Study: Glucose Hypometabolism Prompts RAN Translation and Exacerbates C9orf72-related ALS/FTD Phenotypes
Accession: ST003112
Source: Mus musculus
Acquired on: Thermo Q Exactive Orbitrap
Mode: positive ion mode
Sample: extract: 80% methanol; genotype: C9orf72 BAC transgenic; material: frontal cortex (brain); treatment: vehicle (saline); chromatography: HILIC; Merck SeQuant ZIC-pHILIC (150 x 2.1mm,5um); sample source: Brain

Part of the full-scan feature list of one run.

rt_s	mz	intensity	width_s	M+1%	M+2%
365	174.148	4.4e4	21	-	-
365	469.174	3.8e4	10	-	-
365	191.022	3.5e4	8	-	-
365	325.161	2.7e4	8	-	-
365	219.174	2.5e4	21	-	-
366	137.039	3.2e5	19	-	-
366	164.107	2.2e5	23	-	-
366	137.037	1.8e5	17	-	-
366	286.175	7.5e4	16	-	-
366	119.035	6.7e4	8	-	-
366	272.099	6.6e4	10	-	-
366	307.150	6.4e4	16	-	-
366	193.087	5.2e4	10	-	-
366	409.183	5.2e4	5	-	-
366	400.243	4.5e4	26	-	-
366	128.082	3.7e4	21	-	-
366	292.124	3.4e4	8	-	-
366	238.143	2.8e4	25	-	-
366	425.078	2.8e4	5	-	-
366	127.111	2.7e4	16	-	-
366	170.081	2.7e4	21	-	-
366	98.060	2.4e4	31	-	-
367	231.170	1.2e5	13	-	-
367	103.086	7.2e4	34	-	-
367	269.160	5.7e4	14	-	-
367	237.051	4.9e4	8	-	-
367	216.071	4.8e4	10	-	-
367	175.045	4.8e4	11	-	-
367	200.128	4.7e4	10	-	-
367	260.160	3.0e4	10	-	-
367	225.109	2.9e4	8	-	-
367	127.061	2.7e4	18	-	-
369	276.180	1.1e5	14	-	-
369	159.020	1.1e5	11	-	-
369	159.022	1.1e5	10	-	-
369	167.081	9.4e4	34	-	-
369	210.134	7.9e4	11	-	-
369	174.091	7.5e4	25	-	-
369	175.999	7.2e4	21	-	-
369	209.101	6.2e4	9	-	-
369	274.080	5.3e4	11	-	-
369	179.069	4.8e4	11	-	-
369	127.050	4.4e4	30	-	-
369	224.113	4.4e4	11	-	-
369	193.143	4.4e4	34	-	-
369	185.021	4.0e4	30	-	-
369	182.103	2.8e4	7	-	-
370	259.164	4.1e5	10	12	-
370	88.076	2.7e5	17	-	-
370	180.101	1.3e5	24	-	-
370	252.145	1.2e5	12	-	-
370	160.061	9.2e4	15	-	-
370	176.164	8.0e4	20	-	-
370	186.185	5.9e4	70	-	-
370	219.133	5.6e4	28	-	-
370	179.063	5.5e4	78	-	-
370	157.097	4.3e4	31	-	-
370	244.133	4.2e4	23	-	-
370	223.107	4.1e4	9	-	-
370	327.007	3.0e4	31	-	-
370	75.100	2.8e4	9	-	-
370	155.076	2.7e4	12	-	-
370	354.284	2.5e4	11	-	-
371	160.024	2.9e5	20	-	-
371	296.062	1.8e5	15	-	-
371	247.096	4.8e4	32	-	-
372	137.054	1.2e5	17	-	-
372	201.051	8.3e4	20	-	-
372	370.115	6.4e4	14	-	-
372	226.128	3.7e4	7	-	-
372	260.062	3.7e4	10	-	-
372	333.021	2.7e4	11	-	-
374	154.072	4.3e5	16	-	-
374	99.055	1.5e5	15	-	-
374	196.983	1.4e5	19	-	-
374	371.051	1.3e5	14	-	-
374	453.085	5.9e4	10	-	-
374	231.083	4.9e4	10	-	-
374	383.134	3.2e4	9	-	-
374	475.067	2.9e4	9	-	-
374	212.143	2.7e4	61	-	-
374	136.038	2.7e4	11	-	-
375	317.047	2.3e5	14	-	-
375	208.133	1.3e5	39	-	-
375	276.040	9.3e4	19	-	-
375	186.091	8.5e4	23	-	-
375	567.142	7.3e4	9	-	-
375	224.038	6.0e4	12	-	-
375	292.057	5.6e4	10	-	-
375	182.012	3.7e4	16	-	-
376	222.036	1.6e5	18	-	-
376	295.047	7.6e4	13	-	-
376	355.074	4.1e4	14	-	-
376	393.033	3.2e4	15	-	-
377	127.123	2.1e5	16	-	-
377	137.035	8.2e4	19	-	-
377	117.110	6.2e4	24	-	-
379	279.068	4.3e4	13	-	-
379	152.081	3.0e4	52	-	-
379	364.135	3.0e4	11	-	-
379	537.067	2.3e4	10	-	-
380	165.102	2.0e5	18	-	-
380	121.072	1.3e5	18	-	-
380	339.029	7.6e4	16	-	-
380	178.086	6.1e4	14	-	-
380	217.104	5.8e4	22	-	-
380	240.133	4.8e4	14	-	-
380	84.044	3.5e4	38	-	-
380	134.096	3.5e4	12	-	-
380	131.118	3.2e4	37	-	-
380	209.128	2.8e4	15	-	-
381	179.125	3.2e5	33	-	-
381	241.060	1.9e5	17	-	-
381	184.056	1.2e5	17	-	-
381	225.083	8.3e4	17	-	-
381	185.107	8.1e4	23	-	-
381	176.139	7.3e4	28	-	-
381	165.113	5.7e4	22	-	-
381	280.128	3.0e4	10	-	-
381	218.965	2.6e4	9	-	-
381	317.016	2.6e4	20	-	-
381	392.096	2.6e4	20	-	-
382	200.034	2.8e5	16	6	-
382	202.991	7.5e4	15	-	-
382	219.039	6.2e4	13	-	-
384	228.097	9.2e4	19	-	-
384	286.150	4.0e4	17	-	-
384	250.079	3.1e4	18	-	-
385	183.084	1.2e5	18	-	-
385	203.062	9.5e4	14	-	-
385	244.088	4.8e4	14	-	-
385	260.066	3.7e4	10	-	-
386	156.080	2.3e4	13	-	-
388	202.154	3.5e5	10	7	-
388	112.050	1.6e5	24	-	-
388	322.909	3.5e4	14	-	-
388	225.033	2.4e4	10	-	-
388	163.127	2.4e4	9	-	-
389	139.097	3.0e5	10	-	-
389	149.107	1.4e5	22	-	-
389	135.055	3.9e4	28	-	-
389	167.117	3.2e4	38	-	-
389	112.039	2.4e4	57	-	-
390	74.096	3.7e5	81	-	-
390	174.112	5.8e4	13	-	-
390	100.039	3.2e4	24	-	-
390	211.126	2.9e4	7	-	-
390	186.168	2.4e4	12	-	-
392	121.084	4.1e5	5	-	-
392	196.123	3.5e4	14	-	-
392	240.159	2.9e4	29	-	-
392	144.927	2.7e4	14	-	-
393	243.170	3.4e5	12	13	-
393	244.111	8.9e4	12	-	-
393	137.070	6.8e4	38	-	-
393	230.094	5.6e4	24	-	-
393	84.081	5.2e4	75	-	-
393	185.114	3.6e4	26	-	-
393	127.061	3.2e4	26	-	-
393	109.076	3.0e4	28	-	-
393	228.195	2.7e4	14	-	-
393	537.164	2.4e4	33	-	-
393	163.139	2.3e4	5	-	-
394	120.102	1.1e5	12	-	-
394	189.123	9.3e4	13	-	-
394	166.076	5.7e4	8	-	-
394	141.102	4.9e4	15	-	-
394	166.074	4.6e4	6	-	-
394	173.078	3.7e4	12	-	-
394	186.098	3.4e4	12	-	-
394	310.175	3.2e4	8	-	-
394	256.096	3.2e4	6	-	-
394	120.084	3.1e4	11	-	-
394	196.080	2.8e4	8	-	-
394	196.140	2.7e4	12	-	-
394	260.160	2.7e4	12	-	-
394	148.075	2.6e4	10	-	-
394	300.106	2.5e4	8	-	-
395	302.124	4.6e5	8	-	-
395	401.249	1.6e5	9	-	-
395	190.086	1.5e5	13	-	-
395	167.083	9.6e4	10	-	-
395	270.147	8.3e4	12	-	-
395	391.093	3.6e4	5	-	-
395	327.062	3.6e4	11	-	-
395	142.097	3.4e4	10	-	-
395	135.080	3.1e4	9	-	-
395	410.137	2.6e4	9	-	-
395	192.101	2.4e4	8	-	-
395	369.111	2.4e4	8	-	-
397	210.049	4.4e5	14	9	-
397	118.065	2.7e5	13	9	-
397	103.054	1.1e5	11	-	-
397	131.049	1.0e5	11	-	-
397	397.110	7.0e4	10	-	-
397	292.052	5.3e4	12	-	-
397	146.165	5.1e4	10	-	-
397	250.050	5.0e4	8	-	-
397	107.049	4.5e4	10	-	-
397	264.053	3.8e4	6	-	-
397	190.107	3.6e4	9	-	-
397	187.180	3.3e4	28	-	-
397	132.077	3.2e4	13	-	-
397	368.038	2.6e4	6	-	-
397	685.201	2.5e4	8	-	-
397	126.102	2.4e4	52	-	-
397	160.133	2.3e4	21	-	-
398	144.982	3.9e5	24	-	-
398	144.080	2.6e5	13	13	-
398	146.980	2.1e5	23	-	-
398	85.028	1.0e5	6	-	-
398	149.059	9.8e4	11	-	-
398	212.102	8.0e4	6	-	-
398	183.061	7.4e4	15	-	-
398	226.024	6.1e4	10	-	-
398	222.129	5.4e4	13	-	-
398	136.088	4.9e4	8	-	-
398	139.086	4.7e4	24	-	-
398	161.107	4.7e4	14	-	-
398	158.081	3.9e4	15	-	-
398	286.035	3.7e4	6	-	-
398	286.085	3.4e4	9	-	-
398	175.118	3.2e4	8	-	-
398	162.076	3.1e4	10	-	-
398	232.169	2.9e4	27	-	-
398	289.102	2.8e4	9	-	-
398	170.081	2.8e4	26	-	-
398	290.268	2.6e4	14	-	-
399	176.107	3.0e5	15	8	-
399	151.144	2.3e5	8	-	-
399	169.060	6.3e4	18	-	-
399	156.076	5.5e4	11	-	-
399	202.086	5.4e4	15	-	-
399	250.042	4.4e4	9	-	-
399	79.990	4.3e4	29	-	-
399	164.070	4.0e4	10	-	-
399	115.123	3.7e4	43	-	-
399	159.099	3.5e4	22	-	-
399	226.047	3.5e4	8	-	-
400	122.060	4.4e4	28	-	-
402	128.953	1.3e5	31	-	-
402	222.004	1.1e5	21	-	-
402	139.123	5.3e4	49	-	-
403	145.049	3.5e5	15	-	-
403	204.104	2.8e5	17	-	-
403	119.126	2.4e5	16	-	-
403	181.162	1.2e5	97	-	-
403	132.095	1.0e5	13	-	-
403	100.112	9.9e4	11	-	-
404	132.106	1.8e5	16	-	-
404	104.992	8.3e4	34	-	-
404	133.108	6.2e4	5	-	-
405	226.104	4.1e5	14	-	-
405	407.237	1.8e5	7	-	-
405	154.086	9.7e4	26	-	-
405	198.140	3.5e4	15	-	-
407	85.028	4.1e5	11	-	-
407	132.096	2.5e5	7	-	-
407	132.108	1.8e5	7	-	-
407	255.118	6.7e4	10	-	-
407	178.118	3.7e4	7	-	-
408	204.138	3.2e5	17	-	-
408	176.065	2.1e5	9	-	-
408	88.112	1.0e5	17	-	-
409	119.089	4.1e5	4	-	-
409	133.099	1.6e5	9	-	-
409	205.135	1.5e5	12	-	-
409	156.076	5.8e4	9	-	-
409	184.045	3.0e4	6	-	-
410	268.139	9.7e4	9	-	-
410	174.148	9.4e4	30	-	-
410	204.183	8.4e4	14	-	-
412	132.097	2.8e5	5	-	-
412	208.153	1.2e5	15	-	-
412	106.086	9.2e4	14	-	-
412	134.081	8.3e4	7	-	-
412	186.112	8.1e4	16	-	-
412	127.072	7.7e4	12	-	-
412	112.075	7.5e4	17	-	-
412	536.164	6.0e4	12	-	-
412	138.127	5.3e4	14	-	-
413	153.110	2.0e5	16	-	-
413	108.080	1.9e5	25	-	-
413	160.096	1.9e5	10	-	-
413	193.154	7.2e4	11	-	-
413	427.107	6.3e4	9	-	-
413	191.048	5.6e4	7	-	-
413	217.154	5.1e4	9	-	-
414	102.091	4.0e5	12	-	-
414	313.051	2.6e5	12	-	-
414	300.120	1.4e5	14	-	-
414	354.077	6.3e4	6	-	-
414	125.107	5.4e4	80	-	-
414	449.057	5.2e4	9	-	-
414	152.056	2.7e4	20	-	-
415	321.201	3.0e5	9	-	-
415	137.039	2.4e5	13	-	-
415	107.070	2.0e5	84	-	-
415	408.081	1.2e5	21	-	-
415	118.071	1.0e5	6	-	-
415	224.127	8.2e4	9	-	-
415	118.075	7.0e4	7	-	-
415	118.066	5.1e4	9	-	-
417	581.131	1.4e5	21	-	-
417	217.118	1.2e5	12	-	-
417	177.136	1.2e5	13	-	-
417	288.191	1.0e5	12	-	-
417	307.121	1.0e5	20	-	-
417	386.166	8.8e4	7	-	-
417	663.122	5.9e4	5	-	-
417	129.065	5.4e4	13	-	-
417	405.158	5.3e4	11	-	-
418	370.171	9.1e4	13	-	-
418	408.148	7.5e4	9	-	-
418	342.176	5.5e4	17	-	-
418	635.134	5.3e4	10	-	-
418	216.160	5.2e4	15	-	-
418	156.042	2.7e4	11	-	-
418	422.100	2.5e4	12	-	-
419	333.099	4.1e5	22	-	-
419	140.068	3.7e5	11	-	-
419	502.156	1.6e5	17	-	-
419	114.127	1.1e5	64	-	-
419	154.072	7.1e4	17	-	-
419	172.169	6.7e4	13	-	-
419	120.065	6.1e4	12	-	-
419	175.107	3.2e4	15	-	-
419	295.084	2.4e4	11	-	-
419	221.092	2.4e4	10	-	-
420	270.084	4.6e5	13	-	-
420	119.083	4.2e5	11	-	-
420	118.093	2.1e5	10	-	-
420	576.126	1.7e5	15	34	-
420	218.138	1.3e5	12	-	-
420	118.100	7.5e4	8	-	-
420	179.137	6.2e4	18	-	-
420	641.140	6.2e4	13	-	-
420	182.048	4.9e4	12	-	-
420	313.094	4.7e4	10	-	-
420	314.145	2.9e4	6	-	-
420	427.076	2.5e4	12	-	-
420	111.092	2.4e4	10	-	-
421	372.150	1.8e5	21	-	-
421	214.090	1.5e5	36	-	-
421	119.035	8.0e4	6	-	-
421	196.096	6.5e4	11	-	-
421	118.096	6.1e4	11	-	-
421	208.990	5.7e4	23	-	-
421	191.164	2.5e4	7	-	-
421	198.127	2.5e4	34	-	-
423	258.073	2.7e5	10	-	-
423	184.096	1.3e5	12	-	-
423	102.128	1.1e5	151	-	-
423	382.146	9.6e4	21	-	-
423	567.135	8.1e4	8	-	-
423	480.174	7.3e4	18	-	-
423	849.210	5.9e4	11	-	-
423	392.104	5.1e4	12	-	-
423	172.097	5.0e4	12	-	-
423	247.096	4.4e4	29	-	-
424	461.209	2.3e5	8	23	-
424	137.037	1.3e5	13	-	-
424	373.060	1.1e5	16	-	-
424	137.056	9.3e4	5	-	-
424	160.061	8.1e4	16	-	-
424	439.192	8.1e4	17	-	-
424	265.154	6.9e4	10	-	-
424	334.100	6.9e4	7	-	-
424	110.035	6.1e4	8	-	-
424	269.063	5.9e4	10	-	-
424	230.139	5.5e4	79	-	-
424	243.096	2.5e4	7	-	-
424	372.064	2.3e4	14	-	-
425	202.107	2.6e5	13	13	-
425	162.148	9.7e4	19	-	-
425	311.126	8.4e4	11	-	-
425	250.050	7.6e4	16	-	-
425	443.151	7.2e4	10	-	-
425	255.144	7.1e4	20	-	-
425	288.227	6.4e4	9	-	-
425	139.046	5.2e4	12	-	-
425	562.157	4.1e4	7	-	-
425	221.115	3.8e4	10	-	-
426	400.181	4.0e5	12	16	-
426	175.071	3.5e5	12	-	-
426	137.041	3.3e5	15	-	-
426	278.170	1.7e5	9	-	-
426	132.106	1.0e5	14	-	-
426	324.090	9.7e4	9	-	-
426	133.099	8.3e4	12	-	-
426	351.211	5.4e4	7	-	-
426	398.166	4.8e4	7	-	-
426	137.058	4.5e4	16	-	-
426	244.103	4.5e4	6	-	-
426	131.089	3.2e4	9	-	-
428	137.041	1.9e5	6	-	-
428	132.097	1.5e5	14	-	-
428	401.113	6.0e4	9	-	-
428	453.186	5.5e4	7	-	-
428	147.080	4.8e4	19	-	-
